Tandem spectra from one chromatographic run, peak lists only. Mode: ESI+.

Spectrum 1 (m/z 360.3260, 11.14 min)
mz,intensity
360.3267,100
121.1018,10
124.0777,8
332.3286,5

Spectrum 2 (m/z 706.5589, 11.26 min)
mz,intensity
184.0727,100
373.2711,24
355.2646,23
356.2674,23
703.5685,16
299.2545,16
704.5810,12
703.5158,10
313.2688,9
666.5798,9

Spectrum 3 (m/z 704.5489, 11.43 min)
mz,intensity
184.0733,100
412.2826,16
430.2898,13
448.3081,13
294.2785,9
413.2907,8
339.2906,8
325.2631,7
255.1682,6
338.2497,6

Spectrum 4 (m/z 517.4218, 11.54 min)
mz,intensity
517.4202,100
177.0572,13
515.3514,5

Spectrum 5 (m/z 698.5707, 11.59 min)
mz,intensity
306.2789,100
324.2876,22
307.2820,14
680.5665,13
681.5718,9
339.2691,9
662.5472,8
201.1558,7
698.5678,6
321.2545,6

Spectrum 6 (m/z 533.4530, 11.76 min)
mz,intensity
284.2926,100
533.4507,48
285.3046,18
278.2794,16
340.3629,14
503.5366,13
282.2794,13
324.3294,13

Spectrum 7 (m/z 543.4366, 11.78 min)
mz,intensity
522.5233,100
541.5361,88
540.5350,87
523.5258,72
256.2624,65
284.2936,64
543.4368,36
285.2992,26
266.2839,25
302.3034,17

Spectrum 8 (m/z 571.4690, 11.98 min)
mz,intensity
571.4669,100
569.4503,19
263.2351,12
135.1191,10
245.2269,10
552.4913,8
569.5595,8
165.1029,8
263.1812,7
295.2612,7

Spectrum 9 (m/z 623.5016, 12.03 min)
mz,intensity
623.5009,100
621.4349,53
147.1188,39
540.0130,38
455.9843,37
411.9792,34
331.9529,33
413.9800,32
621.4991,29
393.9774,27

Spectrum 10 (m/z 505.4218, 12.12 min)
mz,intensity
505.4224,100
503.2773,6
466.4995,5
165.0892,4
503.4199,3
502.4259,3
262.2458,3

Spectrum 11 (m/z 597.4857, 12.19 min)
mz,intensity
597.4852,100
595.4665,17
297.2765,7
299.0202,7
317.2433,6
295.2635,5
595.2885,5
109.1030,4
595.5560,4
251.0135,4

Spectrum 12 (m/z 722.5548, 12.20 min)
mz,intensity
722.5552,100
720.5657,19
306.2775,15
557.5294,12
429.2891,10
184.0714,9
465.3697,8
719.4708,8
719.5717,7
203.0533,6

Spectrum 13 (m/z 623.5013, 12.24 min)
mz,intensity
623.5013,100
311.2955,9
540.0013,9
621.4341,8
540.1279,7
477.9960,7
246.9231,7
393.9678,5
268.3063,5
603.5005,5

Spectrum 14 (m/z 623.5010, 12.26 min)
mz,intensity
623.5016,100
558.0150,7
413.9749,6
621.4819,6
139.1126,6
540.0085,5
173.1342,5
268.2960,5
264.2668,5
107.0870,5

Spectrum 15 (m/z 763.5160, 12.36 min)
mz,intensity
101.0711,100
763.5176,12
457.2292,9
102.0707,7
233.1769,7
120.9695,6
306.2765,5
760.4802,4
107.0832,4
663.4530,4

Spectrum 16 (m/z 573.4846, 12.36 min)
mz,intensity
573.4833,100
571.4716,9
263.2359,9
97.0997,7
173.1318,7
163.1461,7
295.2696,7
245.2211,6
105.0678,6
315.2308,6

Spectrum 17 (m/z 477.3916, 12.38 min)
mz,intensity
477.3918,100
195.1314,5
475.2760,5

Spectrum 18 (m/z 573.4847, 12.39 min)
mz,intensity
573.4827,100
263.2355,20
571.4709,18
245.2314,9
279.2355,8
315.2277,6
165.1617,6
123.1159,5
179.1373,4
167.1436,4

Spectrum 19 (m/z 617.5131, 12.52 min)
mz,intensity
617.5131,100
321.2414,46
297.2780,14
322.2446,8
323.2530,8
305.2481,6
265.2542,6
298.2815,4
247.2438,4
135.1166,3

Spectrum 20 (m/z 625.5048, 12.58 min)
mz,intensity
623.5021,100
625.5043,18
622.5366,15
621.5395,8
297.2793,8
331.2625,5
623.0342,5
121.1021,5
622.0273,5
257.1856,4

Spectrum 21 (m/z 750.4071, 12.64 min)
mz,intensity
709.3801,100
711.3827,50
710.3856,49
712.3851,20
693.3448,11
340.2877,6
709.4803,5
654.3191,5
339.2921,4
747.4866,4

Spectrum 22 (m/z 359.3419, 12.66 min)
mz,intensity
359.3417,100
123.0924,20
122.0853,9
149.1093,8
135.0927,7
357.2770,5
344.3163,4
139.0817,3

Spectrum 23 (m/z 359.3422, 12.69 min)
mz,intensity
359.3413,100
123.0929,23
135.0908,18
149.1060,9
122.0847,6
344.3122,4
121.0773,4
205.1752,4

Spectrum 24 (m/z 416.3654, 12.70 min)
mz,intensity
416.3645,100
151.0761,91
150.0678,20
191.1074,14
152.0798,12
177.0910,7
205.1242,6
123.0788,6
107.0497,4
164.0816,4

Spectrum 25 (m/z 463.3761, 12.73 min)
mz,intensity
463.3759,100
319.2583,4

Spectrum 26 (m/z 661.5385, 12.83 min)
mz,intensity
661.5339,100
355.2644,13
659.5042,9
356.2696,9
245.1532,6
658.5118,5
379.2792,5

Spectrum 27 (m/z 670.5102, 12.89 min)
mz,intensity
670.5106,100
356.2701,25
414.2941,25
667.6447,22
668.4950,21
668.6116,13

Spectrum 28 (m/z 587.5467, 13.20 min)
mz,intensity
587.5473,100
585.4871,18

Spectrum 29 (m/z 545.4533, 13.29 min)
mz,intensity
545.4556,100
275.1239,8
297.2786,5
298.2814,5

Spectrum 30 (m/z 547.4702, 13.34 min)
mz,intensity
547.4692,100
545.4524,13
237.2212,3
269.2443,1
275.1330,1
250.2545,1
545.5611,1
123.1174,1
245.2279,1

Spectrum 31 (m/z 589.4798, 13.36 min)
mz,intensity
589.4795,100
321.2386,22
293.2130,14
587.5443,11
322.2413,8
323.2553,8
295.2198,7
277.2124,4
295.2616,4
269.2464,3

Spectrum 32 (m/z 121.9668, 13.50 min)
mz,intensity
121.9668,100
103.9552,69
105.9526,29

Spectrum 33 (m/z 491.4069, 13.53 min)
mz,intensity
491.4066,100
242.2851,14

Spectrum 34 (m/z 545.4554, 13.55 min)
mz,intensity
545.4545,100
297.2803,3
298.2831,2
317.2448,2
269.2422,1

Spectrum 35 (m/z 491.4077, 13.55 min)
mz,intensity
491.4068,100
242.2876,6

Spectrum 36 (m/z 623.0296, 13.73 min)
mz,intensity
623.0344,100
477.9857,49
540.0054,45
290.9293,42
457.9797,35
393.9733,35
558.0187,28
351.9601,25
267.9383,21
269.9263,18

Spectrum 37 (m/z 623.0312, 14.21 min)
mz,intensity
623.0338,100
540.0043,90
477.9877,62
475.9888,35
413.9771,34
393.9700,34
455.9897,31
558.0142,30
331.9577,29
351.9588,23

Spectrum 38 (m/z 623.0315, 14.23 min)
mz,intensity
623.0309,100
540.0048,57
393.9731,49
331.9516,35
477.9918,35
413.9793,31
455.9873,28
311.9477,26
245.9361,24
351.9598,22

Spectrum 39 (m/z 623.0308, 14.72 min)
mz,intensity
623.0303,100
540.0066,62
413.9738,47
477.9870,40
393.9691,33
475.9904,33
331.9552,29
455.9878,27
289.9467,19
248.9818,19

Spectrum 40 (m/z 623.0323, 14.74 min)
mz,intensity
540.0031,100
623.0315,96
393.9695,77
558.0179,56
331.9534,44
413.9760,41
353.9616,40
455.9865,40
477.9893,38
269.9355,34

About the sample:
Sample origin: Homo sapiens
Instrument: maXis
Study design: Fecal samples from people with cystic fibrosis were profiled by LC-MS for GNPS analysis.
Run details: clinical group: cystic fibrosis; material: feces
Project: CF Fecal study
Tags: cystic fibrosis, fecal
Accession: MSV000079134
